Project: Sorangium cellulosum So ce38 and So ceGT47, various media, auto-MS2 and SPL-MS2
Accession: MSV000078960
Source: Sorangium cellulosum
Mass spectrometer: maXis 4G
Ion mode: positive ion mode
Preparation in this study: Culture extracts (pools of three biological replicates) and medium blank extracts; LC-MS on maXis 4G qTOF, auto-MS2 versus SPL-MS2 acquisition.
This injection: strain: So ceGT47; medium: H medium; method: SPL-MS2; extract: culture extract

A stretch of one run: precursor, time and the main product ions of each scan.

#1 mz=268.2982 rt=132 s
[
181.1349 / 444
182.1375 / 323
209.1289 / 10000
210.1316 / 1238
226.1551 / 3069
227.1566 / 638
255.1444 / 328
]

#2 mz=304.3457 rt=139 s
[
175.0878 / 415
175.1186 / 264
200.1074 / 923
217.1338 / 3459
218.1357 / 583
244.1447 / 333
245.1282 / 10000
246.1314 / 1002
262.1558 / 349
287.1493 / 1032
]

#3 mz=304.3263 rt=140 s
[
172.1108 / 366
175.0858 / 377
200.1068 / 817
217.1331 / 3462
218.1355 / 671
244.1432 / 455
245.1283 / 10000
246.1307 / 1443
287.1487 / 792
]

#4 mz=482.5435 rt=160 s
[
173.0919 / 2465
185.1653 / 496
195.1124 / 320
213.1596 / 987
270.1443 / 10000
271.1478 / 1884
272.1496 / 288
284.1612 / 482
285.1643 / 293
296.1649 / 239
322.1567 / 316
328.1768 / 316
383.2270 / 288
402.2193 / 270
]

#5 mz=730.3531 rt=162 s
[
213.1205 / 445
255.1449 / 1060
296.1242 / 331
317.1892 / 314
358.1619 / 302
377.6978 / 308
411.2134 / 291
478.2595 / 473
482.2919 / 399
486.2419 / 359
487.7776 / 679
488.2804 / 633
730.3503 / 10000
]

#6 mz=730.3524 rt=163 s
[
255.1435 / 711
303.1676 / 1076
308.1693 / 636
309.1795 / 552
322.1907 / 646
358.1910 / 898
368.1815 / 646
383.7019 / 486
391.1970 / 842
392.1924 / 589
419.1991 / 552
482.2979 / 589
509.2422 / 477
730.3492 / 10000
]

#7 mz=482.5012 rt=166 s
[
173.0916 / 2651
185.1649 / 487
213.1598 / 655
251.0837 / 382
270.1447 / 10000
271.1469 / 1445
]

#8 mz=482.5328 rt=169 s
[
173.0918 / 2502
185.1627 / 641
213.1597 / 536
229.0999 / 450
270.1446 / 10000
271.1486 / 2083
276.1664 / 425
311.1544 / 394
383.2321 / 376
385.2029 / 450
385.4501 / 677
409.7486 / 351
410.2473 / 481
445.7223 / 363
]

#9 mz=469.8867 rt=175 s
[
147.1137 / 1358
183.1123 / 3327
197.1279 / 4006
211.1066 / 1991
244.1662 / 4775
245.1122 / 1471
246.1797 / 5137
247.1834 / 1968
260.1954 / 10000
288.2033 / 1426
296.1963 / 2172
313.6784 / 1493
341.1786 / 1154
468.2759 / 3438
]

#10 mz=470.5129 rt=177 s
[
197.1277 / 8854
228.1689 / 2981
244.1644 / 2229
246.1811 / 10000
260.1964 / 5300
341.1786 / 2710
367.6765 / 2921
380.1999 / 2409
413.7125 / 4937
414.2168 / 2229
415.1795 / 2229
435.2328 / 3071
452.2348 / 2981
468.2829 / 2169
]

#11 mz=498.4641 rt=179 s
[
158.0933 / 1046
175.1188 / 5723
197.1287 / 3775
255.1454 / 1757
257.1605 / 10000
258.1621 / 1483
271.1758 / 2238
296.1956 / 2047
324.1922 / 1165
368.1786 / 1028
414.1996 / 1283
433.2171 / 2704
456.2790 / 2684
496.2860 / 4768
]

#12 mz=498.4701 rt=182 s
[
158.0925 / 577
175.1186 / 4993
197.1287 / 3017
215.1371 / 777
225.1223 / 1046
255.1442 / 1155
257.1605 / 10000
258.1638 / 749
274.1872 / 756
296.1958 / 829
324.1908 / 1011
456.2805 / 896
481.2729 / 563
496.2866 / 2963
]
